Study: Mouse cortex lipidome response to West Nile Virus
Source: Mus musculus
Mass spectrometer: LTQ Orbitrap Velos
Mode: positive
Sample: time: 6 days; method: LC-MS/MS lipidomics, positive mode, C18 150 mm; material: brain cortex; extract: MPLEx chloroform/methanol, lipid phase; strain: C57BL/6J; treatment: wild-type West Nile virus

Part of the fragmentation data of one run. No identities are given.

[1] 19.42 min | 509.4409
mass	321.240	391.346	411.351	421.388	422.245	448.328	453.149	473.277	491.357	492.337
RelativeIntensity	0.18	0.06	0.17	0.11	1.00	0.08	0.49	0.09	0.45	0.07

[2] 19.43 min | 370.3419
mass	94.050	106.086	116.968	165.817	195.036	268.949	328.081	328.230	329.225	365.005
RelativeIntensity	0.03	0.07	0.14	0.03	1.00	0.04	0.21	0.05	0.04	0.03

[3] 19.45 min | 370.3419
mass	128.020	282.173	295.113	311.265	316.328	325.316	328.132	329.115	352.236	353.157
RelativeIntensity	0.19	0.50	0.21	0.71	0.20	0.36	0.84	0.21	1.00	0.40

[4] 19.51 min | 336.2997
mass	209.015	278.858	282.101	293.171	294.274	295.085	308.350	318.304	319.206	325.100
RelativeIntensity	0.27	0.18	0.19	0.84	0.60	0.25	0.15	1.00	0.15	0.20

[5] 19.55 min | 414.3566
mass	164.908	253.295	254.276	355.298	356.234	369.366	383.292	396.287	397.369	398.342
RelativeIntensity	0.14	0.04	0.09	0.27	1.00	0.11	0.04	0.05	0.17	0.08

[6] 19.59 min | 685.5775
mass	294.123	295.207	296.208	298.227	429.061	430.028	509.432	591.493	609.475	627.525
RelativeIntensity	0.24	0.18	0.22	0.23	0.16	0.31	0.17	0.22	0.70	1.00

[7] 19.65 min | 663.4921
mass	435.393	454.007	462.478	551.444	577.588	603.229	606.648	607.437	646.366	658.628
RelativeIntensity	0.17	0.12	0.13	0.14	0.18	0.13	0.16	1.00	0.13	0.12

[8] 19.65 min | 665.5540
mass	164.920	180.099	184.073	194.115	223.117	224.126	296.146	336.250	350.229	352.245
RelativeIntensity	0.22	0.53	0.10	1.00	0.41	0.09	0.12	0.11	0.14	0.36

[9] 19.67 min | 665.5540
mass	293.937	483.086	513.369	567.401	603.204	605.104	609.487	647.165	648.215	663.384
RelativeIntensity	0.21	0.18	0.25	0.34	0.31	1.00	0.29	0.23	0.25	0.31

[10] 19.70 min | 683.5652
mass	172.059	210.126	280.194	294.190	296.212	316.144	354.269	607.516	624.684	625.535
RelativeIntensity	0.16	0.15	0.15	0.53	0.15	0.15	0.10	0.13	0.18	1.00

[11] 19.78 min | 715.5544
mass	172.076	209.051	230.145	378.138	418.234	630.364	655.152	657.418	697.328	698.418
RelativeIntensity	0.04	0.04	0.05	0.11	0.04	0.05	0.04	1.00	0.09	0.15

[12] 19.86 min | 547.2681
mass	220.873	222.049	360.247	487.369	488.574	491.182	503.320	528.517	529.444	530.412
RelativeIntensity	0.28	0.18	0.18	0.32	0.41	0.62	0.21	0.37	1.00	0.99

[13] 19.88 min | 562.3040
mass	433.132	502.400	503.322	504.339	506.170	517.283	530.566	543.447	544.399	545.476
RelativeIntensity	0.35	0.17	0.10	1.00	0.63	0.18	0.19	0.19	0.45	0.21

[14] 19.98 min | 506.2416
mass	232.258	299.349	304.353	311.334	373.314	436.452	446.198	447.263	487.422	488.248
RelativeIntensity	0.24	0.30	0.62	0.25	0.62	0.25	0.51	0.56	0.29	1.00

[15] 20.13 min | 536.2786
mass	149.045	184.073	281.050	299.061	344.976	378.094	379.096	415.035	434.157	435.159
RelativeIntensity	0.62	0.89	0.76	0.81	0.21	0.25	0.34	0.27	0.40	1.00

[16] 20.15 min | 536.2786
mass	184.052	280.975	433.176	434.119	435.123	480.175	491.340	503.033	518.287	519.109
RelativeIntensity	0.11	0.18	0.07	0.41	1.00	0.14	0.11	0.27	0.26	0.84

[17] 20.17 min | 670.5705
mass	358.233	572.374	583.349	585.046	607.300	611.366	612.487	614.015	652.385	653.277
RelativeIntensity	0.34	0.25	0.19	0.44	0.21	0.74	0.29	0.12	1.00	0.21

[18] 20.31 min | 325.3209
mass	217.202	235.226	253.266	265.069	271.245	279.264	280.285	289.221	307.239	308.257
RelativeIntensity	0.20	0.09	0.87	0.09	0.10	0.10	0.18	0.18	1.00	0.09

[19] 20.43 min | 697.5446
mass	106.869	120.966	123.117	221.989	313.280	412.678	528.878	564.959	577.518	599.499
RelativeIntensity	0.06	0.18	0.08	0.07	0.06	0.08	0.07	0.07	1.00	0.99

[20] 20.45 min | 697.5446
mass	323.346	355.286	400.394	577.561	599.497	639.491	649.035	653.243	679.445	680.404
RelativeIntensity	0.08	0.04	0.04	0.15	1.00	0.13	0.04	0.04	0.07	0.09

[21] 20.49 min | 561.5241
mass	245.175	246.170	263.225	264.245	265.184	280.167	281.205	282.196	365.259	543.414
RelativeIntensity	0.05	0.06	0.05	0.14	0.09	0.40	1.00	0.49	0.04	0.07

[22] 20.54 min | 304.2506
mass	154.192	177.192	189.023	203.259	245.066	259.156	269.207	287.163
RelativeIntensity	0.07	0.11	0.25	0.20	0.15	0.05	0.24	1.00

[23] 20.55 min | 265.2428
mass	124.103	125.159	135.169	138.133	148.897	162.176	191.243	195.175	223.199	247.273
RelativeIntensity	0.08	0.07	0.10	0.04	0.12	0.06	0.08	0.08	0.04	1.00

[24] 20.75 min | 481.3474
mass	167.881	249.078	287.239	307.060	393.300	409.365	421.246	439.233	463.287	464.428
RelativeIntensity	0.09	0.05	0.04	0.05	0.04	0.17	1.00	0.05	0.11	0.04

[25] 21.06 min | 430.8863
mass	208.890	210.873	311.314	318.890	320.881	343.050	367.395	385.205	412.950	414.023
RelativeIntensity	0.10	0.04	0.03	0.48	1.00	0.02	0.03	0.08	0.07	0.02

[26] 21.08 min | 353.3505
mass	209.033	245.142	263.269	281.143	283.327	293.154	308.249	317.314	335.350	336.250
RelativeIntensity	0.06	0.09	0.30	1.00	0.07	0.09	0.07	0.06	0.70	0.47

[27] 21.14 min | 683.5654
mass	172.075	256.107	280.254	292.178	294.232	296.353	354.323	607.606	625.474	665.484
RelativeIntensity	0.06	0.06	0.09	0.06	0.13	0.07	0.08	0.08	1.00	0.07

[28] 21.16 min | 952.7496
mass	648.311	832.462	865.504	866.728	867.611	890.686	893.475	916.505	934.561	935.697
RelativeIntensity	0.27	0.28	0.63	0.30	0.37	0.28	0.52	0.44	1.00	0.29

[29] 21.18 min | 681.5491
mass	292.174	296.315	310.263	344.216	441.396	622.688	623.628	636.354	663.521	664.619
RelativeIntensity	0.39	0.12	0.35	0.17	0.11	0.12	1.00	0.11	0.16	0.12

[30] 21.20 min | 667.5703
mass	277.157	279.169	294.129	296.234	298.309	330.165	591.501	609.534	622.374	649.424
RelativeIntensity	0.13	0.16	0.43	0.50	0.13	0.14	0.98	1.00	0.23	0.18

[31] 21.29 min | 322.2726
mass	139.107	222.895	240.872	277.077	304.023	305.247	322.271
RelativeIntensity	0.05	0.05	0.05	0.05	0.09	0.10	1.00

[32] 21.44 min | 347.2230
mass	144.160	170.075	206.016	207.167	208.265	264.116	330.177	331.210
RelativeIntensity	0.04	0.08	0.26	0.02	0.03	0.37	1.00	0.08

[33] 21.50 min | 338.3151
mass	123.022	275.150	280.299	285.306	292.198	293.230	303.171	320.225	321.303	322.012
RelativeIntensity	0.04	0.12	0.05	0.11	0.04	0.04	0.25	0.55	1.00	0.04

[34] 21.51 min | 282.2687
mass	185.140	245.171	246.185	247.194	264.202	265.189
RelativeIntensity	0.02	0.04	0.05	0.34	0.17	1.00

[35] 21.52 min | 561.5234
mass	246.206	263.292	264.190	265.289	280.201	281.239	282.236	516.432	543.504	544.497
RelativeIntensity	0.06	0.05	0.12	0.06	0.56	1.00	0.42	0.06	0.08	0.16

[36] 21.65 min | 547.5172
mass	104.106	146.982	147.985	341.304	342.308	364.295	461.263	487.279	488.282
RelativeIntensity	0.03	1.00	0.08	0.15	0.49	0.02	0.03	0.09	0.69

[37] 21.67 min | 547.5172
mass	280.199	487.292	488.257	489.212	502.434	529.438	530.330
RelativeIntensity	0.04	0.16	1.00	0.04	0.02	0.03	0.05

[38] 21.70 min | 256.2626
mass	111.147	135.058	172.180	198.034	200.244	220.197	238.210	239.174
RelativeIntensity	0.12	0.16	0.22	0.15	0.23	0.22	0.32	1.00

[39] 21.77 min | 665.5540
mass	333.273	449.362	459.114	467.492	567.443	577.361	609.238	633.606	647.366	648.567
RelativeIntensity	0.48	0.26	0.24	0.33	0.27	0.70	1.00	0.25	0.30	0.23

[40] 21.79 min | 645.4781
mass	194.115	220.130	236.126	250.141	278.136	318.240	348.215	350.230	491.346	645.480
RelativeIntensity	0.12	0.07	0.09	0.05	1.00	0.16	0.13	0.09	0.12	0.48

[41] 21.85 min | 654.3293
mass	338.254	369.237	388.108	542.346	543.286	598.331	599.183	636.391	637.432	639.714
RelativeIntensity	0.06	0.12	0.05	0.12	0.06	1.00	0.15	0.04	0.84	0.05

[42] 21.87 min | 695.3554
mass	552.638	593.503	597.416	610.408	611.482	637.594	652.304	677.719	678.508	686.828
RelativeIntensity	0.75	0.64	0.67	0.91	0.55	1.00	0.55	0.60	0.53	0.58

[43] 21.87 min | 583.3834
mass	337.023	338.027	339.028	393.085	394.089	395.091	470.120	471.123	526.183	527.186
RelativeIntensity	0.52	0.65	0.59	0.25	0.54	0.56	0.24	0.44	0.24	1.00

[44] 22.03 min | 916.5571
mass	263.237	393.085	469.111	525.178	581.242	637.305
RelativeIntensity	0.02	0.08	0.03	0.31	1.00	0.27

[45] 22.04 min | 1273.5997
mass	469.094	525.180	581.230	637.273	638.176
RelativeIntensity	0.03	0.15	0.44	1.00	0.03

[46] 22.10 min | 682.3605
mass	393.086	525.178	581.242	637.304
RelativeIntensity	0.04	0.19	1.00	0.47

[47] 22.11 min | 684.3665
mass	525.157	526.176	527.187	581.230	582.247	583.248	637.298	638.311	639.312	652.846
RelativeIntensity	0.11	0.10	0.12	0.07	0.30	1.00	0.04	0.04	0.50	0.03

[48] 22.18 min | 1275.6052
mass	525.172	526.229	527.204	581.292	582.260	583.260	637.339	638.401	639.376	640.491
RelativeIntensity	0.15	0.21	0.10	0.22	0.28	0.28	0.66	1.00	0.66	0.04

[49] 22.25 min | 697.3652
mass	91.087	184.073	285.923	291.098	358.810	469.101	525.153	526.166	581.243	637.304
RelativeIntensity	0.05	0.14	0.06	0.05	0.07	0.08	0.18	0.18	1.00	0.90

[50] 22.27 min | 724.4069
mass	197.134	259.956	290.714	457.898	626.521	706.381
RelativeIntensity	0.58	0.54	0.37	0.17	0.54	1.00

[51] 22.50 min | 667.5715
mass	277.271	327.957	354.301	396.974	481.844	506.216	526.067	567.437	607.585	650.218
RelativeIntensity	0.41	0.61	0.52	0.51	0.79	0.70	0.58	0.66	0.79	1.00

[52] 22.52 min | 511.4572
mass	230.158	259.045	297.258	340.353	412.360	435.412	451.233	466.490	493.517	494.444
RelativeIntensity	1.00	0.14	0.17	0.15	0.12	0.20	0.25	0.15	0.72	0.24

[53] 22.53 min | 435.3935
mass	154.074	171.096	400.375	417.395	418.350
RelativeIntensity	0.41	1.00	0.03	0.05	0.77

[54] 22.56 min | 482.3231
mass	341.289	341.901	463.670	464.276	465.070
RelativeIntensity	1.00	0.04	0.04	0.19	0.05

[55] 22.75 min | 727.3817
mass	256.257	281.037	313.117	369.183	424.147	514.098	557.204	613.267	658.152	669.330
RelativeIntensity	0.06	0.05	0.07	0.31	0.05	0.05	0.18	0.97	0.05	1.00

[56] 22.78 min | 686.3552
mass	245.996	263.140	323.296	357.099	417.203	430.176	431.176	546.421	662.935	668.620
RelativeIntensity	0.29	0.60	0.28	0.38	0.65	0.25	0.40	1.00	0.32	0.68

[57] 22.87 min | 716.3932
mass	432.249	496.394	575.384	631.426	656.493	670.396	671.399	672.331	697.427	698.615
RelativeIntensity	0.02	0.02	0.10	0.03	0.03	0.17	1.00	0.04	0.02	0.05

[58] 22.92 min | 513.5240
mass	256.215	257.214	258.226
RelativeIntensity	0.59	1.00	0.55

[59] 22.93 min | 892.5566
mass	184.072	217.751	256.263	257.267	331.317	525.178	580.238	581.241	636.293	637.299
RelativeIntensity	0.16	0.05	0.54	0.22	0.05	0.28	0.06	1.00	0.18	0.52

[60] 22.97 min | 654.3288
mass	341.361	396.385	495.253	567.403	569.165	598.248	599.789	612.413	636.377	637.811
RelativeIntensity	0.56	0.34	0.24	0.24	0.42	0.43	0.54	0.31	0.85	1.00

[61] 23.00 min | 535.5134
mass	256.261	278.202	279.332	280.239	407.149	407.816	475.406	503.277	517.147	526.814
RelativeIntensity	0.52	0.19	0.33	1.00	0.50	0.37	0.06	0.04	0.19	0.09

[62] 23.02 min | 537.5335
mass	149.045	150.043	256.263	281.051	282.051	282.279	282.724	299.061	300.062	416.034
RelativeIntensity	0.30	0.11	1.00	0.35	0.34	0.27	0.12	0.33	0.37	0.24

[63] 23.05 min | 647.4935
mass	318.274	320.263	332.214	350.042	380.910	458.128	491.317	561.323	628.247	630.560
RelativeIntensity	0.45	0.34	0.32	0.46	0.32	0.27	0.29	0.28	0.34	1.00

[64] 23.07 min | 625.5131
mass	227.241	300.178	313.210	369.338	451.128	455.261	461.441	469.465	484.510	607.492
RelativeIntensity	0.80	0.69	0.61	1.00	0.40	0.35	0.67	0.75	0.40	0.46

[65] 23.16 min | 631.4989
mass	206.115	208.130	220.130	250.141	264.157	278.172	318.240	334.235	389.277	631.501
RelativeIntensity	0.08	0.07	0.14	0.07	0.09	0.05	0.06	0.08	0.21	1.00

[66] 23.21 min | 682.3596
mass	581.344	595.433	596.584	620.704	623.588	636.515	637.304	646.520	663.585	664.458
RelativeIntensity	0.04	0.04	0.04	0.03	0.06	0.07	1.00	0.04	0.07	0.10

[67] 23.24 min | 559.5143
mass	278.274	412.378	418.261	461.423	496.368	501.272	541.287	542.324	550.475	551.487
RelativeIntensity	0.14	0.17	0.35	0.21	0.19	0.14	1.00	0.74	0.75	0.16

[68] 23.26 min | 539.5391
mass	256.235	282.201	283.252	284.189	467.461	494.431	506.117	507.552	521.531	522.165
RelativeIntensity	0.10	0.18	0.20	0.16	0.11	0.14	0.31	0.11	0.62	1.00

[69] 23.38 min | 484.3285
mass	167.877	191.171	298.224	303.041	310.311	312.316	341.304	342.307	343.310
RelativeIntensity	0.02	0.02	0.02	0.02	0.03	0.05	0.27	0.23	1.00

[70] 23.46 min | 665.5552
mass	184.065	294.257	328.368	352.423	526.338	589.291	606.252	607.566	609.455	647.312
RelativeIntensity	0.14	0.11	0.13	0.12	0.19	0.13	0.14	1.00	0.28	0.23

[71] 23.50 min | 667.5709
mass	294.338	569.565	591.392	607.140	608.988	609.717	623.809	631.805	649.439	650.355
RelativeIntensity	0.22	0.24	0.33	1.00	0.34	0.22	0.35	0.24	0.39	0.37

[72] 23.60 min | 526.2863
mass	167.979	185.990	465.235	483.245	526.287
RelativeIntensity	0.27	0.02	1.00	0.04	0.62

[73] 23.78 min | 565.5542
mass	266.270	282.247	283.255	284.247	547.466
RelativeIntensity	0.03	0.53	1.00	0.51	0.03

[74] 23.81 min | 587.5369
mass	305.247	341.379	342.394	395.223	447.362	527.445	542.320	545.261	569.399	570.432
RelativeIntensity	0.13	0.18	0.16	0.12	0.15	0.20	0.27	0.16	1.00	0.50

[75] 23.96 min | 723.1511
mass	142.101	184.073	301.252	315.794	325.835	359.286	441.890	477.716	563.544	611.236
RelativeIntensity	0.06	0.23	1.00	0.06	0.07	0.06	0.07	0.06	0.06	0.06

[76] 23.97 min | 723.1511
mass	441.924	537.304	581.402	582.769	624.385	625.575	666.524	691.453	704.535	705.432
RelativeIntensity	0.23	0.27	0.30	1.00	0.30	0.99	0.25	0.38	0.93	0.52

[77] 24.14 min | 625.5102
mass	339.345	341.290	343.289	357.178	369.176	437.362	451.351	453.227	497.661	607.524
RelativeIntensity	1.00	0.15	0.17	0.12	0.13	0.22	0.28	0.14	0.17	0.25

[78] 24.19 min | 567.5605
mass	282.198	283.282	284.219	285.230	423.329	426.354	495.559	507.226	549.440	550.179
RelativeIntensity	0.18	0.36	0.29	0.28	0.15	0.44	0.62	0.13	1.00	0.11

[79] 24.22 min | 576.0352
mass	293.263	293.764	294.263	294.764	302.269	302.770	303.269	434.400	434.900	435.402
RelativeIntensity	0.59	1.00	0.77	0.15	0.12	0.20	0.16	0.20	0.21	0.06

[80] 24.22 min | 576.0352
mass	261.103	294.206	311.297	434.277	435.015	513.496	519.283	539.645	558.371	559.294
RelativeIntensity	0.02	0.14	0.06	0.54	1.00	0.08	0.03	0.02	0.44	0.08

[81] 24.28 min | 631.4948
mass	194.115	206.115	208.131	220.130	250.141	318.240	320.256	334.235	363.261	631.501
RelativeIntensity	0.06	0.18	0.06	0.18	0.31	0.12	0.05	0.12	0.03	1.00

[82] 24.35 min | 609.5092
mass	128.954	184.073	185.077	279.235	342.310	355.070	450.362	468.338	573.493	591.508
RelativeIntensity	0.17	0.70	0.21	0.15	0.28	0.26	0.21	0.84	0.31	1.00

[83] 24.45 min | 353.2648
mass	190.951	245.161	255.197	283.345	287.279	295.265	299.300	300.163	317.366	335.320
RelativeIntensity	0.44	0.28	0.47	0.34	0.27	0.25	0.88	0.39	0.48	1.00

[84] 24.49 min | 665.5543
mass	301.191	547.760	551.684	580.423	586.410	607.243	609.349	623.308	629.455	647.479
RelativeIntensity	0.25	0.20	0.21	1.00	0.38	0.82	0.65	0.21	0.30	0.37

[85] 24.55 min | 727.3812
mass	183.991	594.409	606.621	628.550	629.629	664.282	667.724	669.430	708.579	709.464
RelativeIntensity	0.37	0.17	0.16	1.00	0.41	0.13	0.14	0.16	0.13	0.12

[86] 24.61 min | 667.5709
mass	340.885	352.409	387.365	388.249	483.453	527.250	582.397	631.670	640.402	649.421
RelativeIntensity	0.41	0.79	0.82	0.47	0.49	0.67	1.00	0.65	0.40	0.83

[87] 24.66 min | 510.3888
mass	104.107	125.000	184.073	510.388
RelativeIntensity	1.00	0.03	0.21	0.72

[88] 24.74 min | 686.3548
mass	390.771	429.266	430.319	431.164	483.385	549.789	557.402	588.720	668.407	669.578
RelativeIntensity	0.16	0.81	0.43	1.00	0.15	0.31	0.16	0.15	0.49	0.15

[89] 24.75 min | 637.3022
mass	337.023	353.187	393.085	469.116	525.179	581.239
RelativeIntensity	0.08	0.13	0.17	0.06	0.43	1.00

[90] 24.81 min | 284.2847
mass	185.093	200.135	214.195	247.159	248.189	249.198	266.164	267.188
RelativeIntensity	0.02	0.02	0.02	0.05	0.12	0.46	0.22	1.00

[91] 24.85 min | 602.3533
mass	165.939	219.092	241.174	384.138	602.349
RelativeIntensity	0.20	0.04	0.04	0.71	1.00

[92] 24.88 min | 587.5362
mass	369.317	383.194	457.280	489.342	499.328	524.324	531.240	551.400	569.322	570.403
RelativeIntensity	0.24	0.22	0.20	0.35	0.21	0.33	0.72	0.21	1.00	0.32

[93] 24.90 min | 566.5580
mass	282.296	283.236	284.283	394.311	425.329	437.415	494.438	506.402	530.431	548.534
RelativeIntensity	0.31	0.37	0.18	0.10	1.00	0.10	0.09	0.11	0.11	0.28

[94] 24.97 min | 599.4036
mass	190.968	194.992	210.185	219.174	220.177	221.180	227.214	344.200	413.449	541.725
RelativeIntensity	0.03	0.03	0.05	0.80	1.00	0.34	0.04	0.07	0.03	0.03

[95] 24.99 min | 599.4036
mass	213.048	219.174	312.841	513.722	515.421	539.604	543.168	554.852	556.497	581.461
RelativeIntensity	0.27	0.31	0.32	0.53	0.29	0.20	0.54	0.25	0.41	1.00

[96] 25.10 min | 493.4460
mass	89.012	209.047	283.131	323.138	343.125	390.239	421.486	435.918	457.195	475.434
RelativeIntensity	0.09	0.09	0.12	0.10	0.22	0.08	1.00	0.09	0.09	0.43

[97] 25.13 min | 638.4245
mass	341.326	411.825	527.343	554.201	576.844	581.445	582.206	583.262	621.562	622.364
RelativeIntensity	0.04	0.03	0.04	0.06	0.03	0.04	0.22	1.00	0.13	0.02

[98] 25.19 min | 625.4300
mass	344.150	406.153	539.921	550.499	566.139	579.483	590.921	603.036	607.414	616.242
RelativeIntensity	0.21	0.51	0.50	0.21	0.20	0.18	0.22	0.24	1.00	0.27

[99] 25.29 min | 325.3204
mass	109.115	142.098	151.050	213.127	227.251	269.260	279.155	280.329	289.347	307.200
RelativeIntensity	0.10	1.00	0.09	0.09	0.23	0.09	0.14	0.17	0.31	0.65

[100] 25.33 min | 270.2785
mass	88.235	102.246	116.179	177.864	205.363	215.503	233.480
RelativeIntensity	0.51	0.48	0.32	0.26	1.00	0.13	0.91
